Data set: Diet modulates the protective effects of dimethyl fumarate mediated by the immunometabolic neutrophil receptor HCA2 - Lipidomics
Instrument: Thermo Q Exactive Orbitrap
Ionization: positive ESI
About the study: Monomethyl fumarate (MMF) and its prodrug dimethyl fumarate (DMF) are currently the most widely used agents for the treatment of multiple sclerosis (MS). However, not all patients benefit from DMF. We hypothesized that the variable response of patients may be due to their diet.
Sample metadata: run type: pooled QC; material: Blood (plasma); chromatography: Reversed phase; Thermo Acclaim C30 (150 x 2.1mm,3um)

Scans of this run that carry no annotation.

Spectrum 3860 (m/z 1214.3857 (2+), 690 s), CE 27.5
strong (>30%): 625.516 626.524 649.516 749.508 750.515 808.581 809.588
medium (5-30%): 597.519 603.539 650.526 651.533 738.078 773.519 774.522 775.523 810.602 832.593 833.584 834.606 1232.742 1283.047 1362.332

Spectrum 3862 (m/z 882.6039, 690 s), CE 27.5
strong (>30%): 91.952
medium (5-30%): 146.981 276.869 358.443 428.938 522.312 561.300 838.833

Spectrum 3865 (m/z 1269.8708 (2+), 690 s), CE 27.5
strong (>30%): 625.517 749.512 808.587 809.591
medium (5-30%): 195.703 279.980 372.755 380.879 482.636 603.535 626.525 750.518 1133.862 1264.748 1608.307 1697.569 1910.817

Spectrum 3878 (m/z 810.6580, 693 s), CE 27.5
strong (>30%): 184.074
medium (5-30%): 86.097 146.982

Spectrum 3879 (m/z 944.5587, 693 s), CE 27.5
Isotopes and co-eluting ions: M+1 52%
strong (>30%): 91.952 146.982 625.519 749.509 808.582
medium (5-30%): 86.096 97.134 223.877 256.827 309.279 328.279 331.206 409.828 518.749 603.536

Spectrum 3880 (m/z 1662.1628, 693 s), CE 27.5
strong (>30%): 146.982 625.520 749.513 808.586
medium (5-30%): 159.219 184.072 211.485 274.464 298.937 600.519 792.876

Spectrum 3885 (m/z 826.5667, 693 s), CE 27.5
strong (>30%): 184.074
medium (5-30%): 86.097 91.952 185.077 186.079

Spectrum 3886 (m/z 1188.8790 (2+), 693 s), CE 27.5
strong (>30%): 318.390 331.346 531.661 546.330 625.521 723.499 749.516 808.585 983.910 1375.868
medium (5-30%): 175.368 227.350 269.620 339.503

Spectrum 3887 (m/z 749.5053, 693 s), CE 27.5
strong (>30%): 184.074
medium (5-30%): 185.078
weak (<5%): 86.097 91.951 146.982

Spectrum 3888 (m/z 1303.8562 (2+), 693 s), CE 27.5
strong (>30%): 625.515 749.509 808.583 809.587 1692.922
medium (5-30%): 195.684 220.282 225.691 250.739 300.179 306.607 356.900 389.271 390.721 476.152 487.766 626.526

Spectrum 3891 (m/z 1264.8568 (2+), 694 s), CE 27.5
strong (>30%): 190.040 207.221 209.371 240.619 314.654 567.680 573.285 613.573 616.864 625.519 744.375 749.513 808.585

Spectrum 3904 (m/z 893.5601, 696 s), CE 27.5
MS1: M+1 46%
strong (>30%): 86.097 91.949 91.956 146.982 625.523 710.587 749.505 808.579
medium (5-30%): 101.970 199.015 251.178 467.984 533.991 575.672 663.829

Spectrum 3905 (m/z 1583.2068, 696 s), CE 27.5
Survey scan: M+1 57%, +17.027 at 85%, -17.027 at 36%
strong (>30%): 184.074
medium (5-30%): 146.982 185.077 625.518 626.521
weak (<5%): 125.000 461.227 613.522 749.513 1216.761

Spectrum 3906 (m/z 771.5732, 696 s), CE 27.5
strong (>30%): 184.074
medium (5-30%): 185.078
weak (<5%): 86.097

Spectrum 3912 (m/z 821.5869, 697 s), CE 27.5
strong (>30%): 184.074
medium (5-30%): 185.078
weak (<5%): 86.097

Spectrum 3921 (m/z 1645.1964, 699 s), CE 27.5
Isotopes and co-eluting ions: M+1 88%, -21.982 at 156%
strong (>30%): 146.982 625.518 675.535 676.538 799.528
medium (5-30%): 184.074 198.090 603.535 604.545 626.520 651.528 653.555 654.558 749.515 750.512 775.536 800.532 808.585 809.591 858.601 859.607
weak (<5%): 232.152

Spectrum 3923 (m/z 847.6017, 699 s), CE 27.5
strong (>30%): 184.074
medium (5-30%): 86.097 91.952 146.982 185.078 664.539

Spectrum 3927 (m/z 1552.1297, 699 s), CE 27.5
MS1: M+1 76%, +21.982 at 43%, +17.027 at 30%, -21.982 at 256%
strong (>30%): 146.982 625.517 749.519 808.588
medium (5-30%): 156.655 169.835 176.575 179.726 182.969 184.073 253.869 435.510 603.539 880.237 1273.858 1372.967

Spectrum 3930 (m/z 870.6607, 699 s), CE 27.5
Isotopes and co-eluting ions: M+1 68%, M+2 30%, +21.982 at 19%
strong (>30%): 184.074
medium (5-30%): 86.097 91.948 91.954
weak (<5%): 95.879 129.039 376.829 581.228 687.525

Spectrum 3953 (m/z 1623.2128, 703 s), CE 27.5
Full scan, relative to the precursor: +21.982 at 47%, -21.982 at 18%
strong (>30%): 184.074
medium (5-30%): 185.077
weak (<5%): 125.001 146.982

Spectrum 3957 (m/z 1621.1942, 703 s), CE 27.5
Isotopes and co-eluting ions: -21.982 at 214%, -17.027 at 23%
strong (>30%): 146.982 184.074 625.519 626.522 651.533 652.536 775.527
medium (5-30%): 198.090 259.437 260.032 329.205 603.541 629.557 749.513 750.521 776.534 803.463 808.586 809.592 834.604 835.601 1351.235

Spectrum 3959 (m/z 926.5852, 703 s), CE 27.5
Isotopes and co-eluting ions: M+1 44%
strong (>30%): 146.982 675.534 799.530
medium (5-30%): 75.059 86.097 91.950 653.552 858.602
weak (<5%): 469.270

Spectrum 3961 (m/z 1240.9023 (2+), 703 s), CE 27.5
strong (>30%): 651.534 652.538 775.528 834.601
medium (5-30%): 184.074 198.090 625.521 626.525 629.554 630.556 653.541 675.536 676.542 749.517 776.529 799.527 808.582 809.590 835.606 858.604
weak (<5%): 677.551 2079.144

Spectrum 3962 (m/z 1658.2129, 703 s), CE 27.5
strong (>30%): 146.982 184.074 651.536 675.533
medium (5-30%): 198.089 625.515 652.538 676.538 775.527 776.528 799.521 800.531 808.601 834.602 835.603 858.594 859.602 1230.643 1533.174
weak (<5%): 155.676 161.038

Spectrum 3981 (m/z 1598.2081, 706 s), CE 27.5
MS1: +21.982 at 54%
strong (>30%): 184.074

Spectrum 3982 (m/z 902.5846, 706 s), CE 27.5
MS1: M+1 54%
strong (>30%): 86.097 146.982 651.534 775.527
medium (5-30%): 91.948 91.954 629.552 834.600
weak (<5%): 491.255

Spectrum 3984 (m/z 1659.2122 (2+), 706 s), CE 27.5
strong (>30%): 651.535 652.538 675.534 676.537 775.527 799.529 834.600 835.604 858.601
medium (5-30%): 629.548 653.548 776.530 779.337 800.539 808.578 836.613 859.607 860.601 2198.286 2663.911 3209.420 3249.311

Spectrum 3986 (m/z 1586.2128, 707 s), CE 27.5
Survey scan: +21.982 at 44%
strong (>30%): 184.074

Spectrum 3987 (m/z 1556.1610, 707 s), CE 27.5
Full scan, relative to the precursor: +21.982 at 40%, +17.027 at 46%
strong (>30%): 184.074
weak (<5%): 125.000 812.621

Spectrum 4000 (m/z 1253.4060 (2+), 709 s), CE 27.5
strong (>30%): 651.535 652.537 675.535 676.539 775.527 776.531 799.530 834.599 835.604
medium (5-30%): 184.074 198.090 629.556 630.561 653.545 677.549 777.538 800.531 801.536 836.616 858.603 859.605
weak (<5%): 491.259

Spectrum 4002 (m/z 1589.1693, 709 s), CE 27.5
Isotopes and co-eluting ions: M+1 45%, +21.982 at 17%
strong (>30%): 184.074
medium (5-30%): 185.077
weak (<5%): 812.620

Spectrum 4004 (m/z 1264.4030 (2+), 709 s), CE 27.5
strong (>30%): 651.532 675.534 799.526 858.602
medium (5-30%): 401.836 629.555 652.540 653.550 676.541 775.530 776.529 800.540 834.602 835.605 851.167 859.608 906.303
weak (<5%): 202.761 354.664 359.855 360.753

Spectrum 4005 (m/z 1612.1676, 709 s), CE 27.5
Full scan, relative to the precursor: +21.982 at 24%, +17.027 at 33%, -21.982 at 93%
strong (>30%): 184.074
medium (5-30%): 146.982 651.538 652.536
weak (<5%): 775.528

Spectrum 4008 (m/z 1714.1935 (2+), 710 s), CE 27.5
strong (>30%): 651.534 775.528 834.600
medium (5-30%): 246.325 258.059 337.989 431.515 469.261 629.551 652.543 675.539 676.540 676.648 776.536 835.603 848.135 858.601 859.612 917.452 1105.149 1570.260

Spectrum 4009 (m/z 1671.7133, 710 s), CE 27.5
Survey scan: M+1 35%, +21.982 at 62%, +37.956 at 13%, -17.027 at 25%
strong (>30%): 146.982 651.534 652.538 675.534 676.537 775.528 799.526 800.530
medium (5-30%): 184.074 198.089 629.550 630.561 653.548 654.560 776.532 834.602 835.602 858.603 859.603
weak (<5%): 515.255 677.542 860.620

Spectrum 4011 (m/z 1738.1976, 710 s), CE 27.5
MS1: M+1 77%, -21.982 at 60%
strong (>30%): 146.982 651.535 675.538 775.533 799.525 834.601 858.606
medium (5-30%): 148.527 170.354 180.032 191.898 210.527 488.234 506.359 514.752 629.565 801.550 1075.317

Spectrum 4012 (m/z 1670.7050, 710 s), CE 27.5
strong (>30%): 146.982 651.534 675.534 775.526 799.526
medium (5-30%): 198.089 629.550 652.539 653.548 676.540 800.531 834.601 835.604 858.602
weak (<5%): 654.555 776.531

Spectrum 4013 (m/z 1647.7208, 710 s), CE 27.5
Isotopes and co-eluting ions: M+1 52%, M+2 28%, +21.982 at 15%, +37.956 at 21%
strong (>30%): 146.982 184.074 651.534 652.538 775.527 776.529 834.599
medium (5-30%): 198.090 629.553 630.557 653.547 675.537 835.604 836.622
weak (<5%): 491.257 676.545

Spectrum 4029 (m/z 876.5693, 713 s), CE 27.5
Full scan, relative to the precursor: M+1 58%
strong (>30%): 146.982 625.519 749.514
medium (5-30%): 86.097 91.950 184.074 279.912 603.534 713.323 731.371 808.584

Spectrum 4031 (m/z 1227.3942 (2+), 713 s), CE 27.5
strong (>30%): 625.521 651.534 775.529 834.600
medium (5-30%): 198.091 235.853 263.585 422.538 457.880 626.525 652.537 674.126 749.509 776.535 808.584 835.594 2343.330

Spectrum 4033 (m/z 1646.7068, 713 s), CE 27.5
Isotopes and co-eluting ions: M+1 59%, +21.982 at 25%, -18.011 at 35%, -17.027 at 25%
strong (>30%): 146.982 651.534 775.526 834.600
medium (5-30%): 184.073 198.089 629.551 652.538
weak (<5%): 675.538 676.538

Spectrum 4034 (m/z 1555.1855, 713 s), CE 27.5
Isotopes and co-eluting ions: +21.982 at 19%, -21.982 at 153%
strong (>30%): 146.982 537.537 651.536 652.542 683.500 684.506
medium (5-30%): 110.128 118.568 119.885 184.073 232.965 326.659 713.442 775.531 809.874 1232.581

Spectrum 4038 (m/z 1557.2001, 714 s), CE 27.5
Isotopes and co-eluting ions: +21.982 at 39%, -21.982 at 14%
strong (>30%): 184.074
medium (5-30%): 146.982 246.013 270.050 710.516 760.706 1318.583
weak (<5%): 107.072 118.661 155.510 158.894 179.605 189.652

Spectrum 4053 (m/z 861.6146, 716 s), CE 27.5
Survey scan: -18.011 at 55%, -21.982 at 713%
strong (>30%): 91.949 146.982 678.553
medium (5-30%): 86.089 86.097 91.956 184.075 340.931 370.663 656.566 677.546

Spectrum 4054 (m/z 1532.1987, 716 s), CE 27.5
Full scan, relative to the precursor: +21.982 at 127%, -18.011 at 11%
strong (>30%): 184.074
weak (<5%): 174.404 276.725 474.865 615.843 775.512 1298.138

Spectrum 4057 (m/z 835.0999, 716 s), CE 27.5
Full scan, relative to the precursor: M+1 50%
strong (>30%): 86.097 146.982 651.535
medium (5-30%): 184.074 491.255 629.554 652.537 775.523
weak (<5%): 71.086 630.556 776.537

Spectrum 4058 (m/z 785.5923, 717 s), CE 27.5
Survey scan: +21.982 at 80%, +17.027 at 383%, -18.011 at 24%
strong (>30%): 184.074
medium (5-30%): 86.097 185.078
weak (<5%): 91.954 162.956

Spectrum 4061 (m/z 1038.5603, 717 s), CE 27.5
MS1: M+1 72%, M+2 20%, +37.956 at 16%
strong (>30%): 91.953 146.982 651.530 775.521 834.600
medium (5-30%): 78.103 86.097 87.968 289.203 365.225 638.146 956.255 980.531 1018.858

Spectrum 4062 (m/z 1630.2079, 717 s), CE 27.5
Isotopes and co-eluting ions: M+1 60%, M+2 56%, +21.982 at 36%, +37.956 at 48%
strong (>30%): 146.982 184.074 202.284 402.130 593.801 651.536
medium (5-30%): 160.496 170.878 205.259 232.269 391.622

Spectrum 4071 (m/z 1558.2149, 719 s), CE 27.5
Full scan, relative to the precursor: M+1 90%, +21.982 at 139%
strong (>30%): 184.074
weak (<5%): 146.982 352.450 385.040 621.341 994.331 1119.726

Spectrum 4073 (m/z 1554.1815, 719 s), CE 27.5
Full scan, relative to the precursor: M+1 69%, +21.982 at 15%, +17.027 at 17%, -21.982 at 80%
strong (>30%): 146.982 600.696 651.536 683.507 709.517 742.577 775.534 834.608
medium (5-30%): 111.973 117.811 184.075 194.481 212.659 385.361 537.525 588.800

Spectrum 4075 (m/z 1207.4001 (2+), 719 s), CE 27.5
strong (>30%): 651.535 709.513 768.592 775.532 834.603
medium (5-30%): 168.792 171.754 173.122 261.439 462.695 563.542 585.519 652.540 693.716 710.517 835.604 1167.324 1453.141 1500.951 2199.686

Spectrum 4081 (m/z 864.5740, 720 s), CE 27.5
strong (>30%): 184.074
medium (5-30%): 86.097 146.982
weak (<5%): 613.516

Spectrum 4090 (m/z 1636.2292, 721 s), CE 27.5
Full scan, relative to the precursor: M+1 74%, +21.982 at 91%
strong (>30%): 184.074
medium (5-30%): 125.000 146.982 198.089 411.358 416.090 603.150 651.535 679.182 683.184 1240.282 1378.626
weak (<5%): 230.825

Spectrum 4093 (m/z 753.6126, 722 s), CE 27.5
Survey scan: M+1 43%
strong (>30%): 184.074
medium (5-30%): 91.949 91.955
weak (<5%): 86.097 169.941 283.356 485.800 710.843

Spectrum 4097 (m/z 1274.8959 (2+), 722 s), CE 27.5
strong (>30%): 651.538 775.535 834.607
medium (5-30%): 185.600 189.543 205.553 226.406 243.769 382.250 599.432 835.598

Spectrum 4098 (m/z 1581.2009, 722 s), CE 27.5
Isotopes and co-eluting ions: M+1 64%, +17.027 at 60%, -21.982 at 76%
strong (>30%): 146.982 629.555 651.530 652.544 709.523 710.526 769.592 775.531 834.600
medium (5-30%): 163.816 184.074 243.893 281.870 325.972 456.886 585.519 768.594 776.539 1067.531

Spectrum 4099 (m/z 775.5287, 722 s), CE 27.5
strong (>30%): 184.074
medium (5-30%): 185.078
weak (<5%): 86.097

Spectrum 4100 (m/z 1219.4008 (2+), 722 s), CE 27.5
strong (>30%): 194.822 240.098 337.910 341.614 342.332 606.026 645.545 651.533 942.277 2076.808

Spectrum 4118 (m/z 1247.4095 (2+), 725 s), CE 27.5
strong (>30%): 288.117 302.285 359.352 606.139 651.534 652.535 727.330 835.604 846.582 1416.685 1768.531
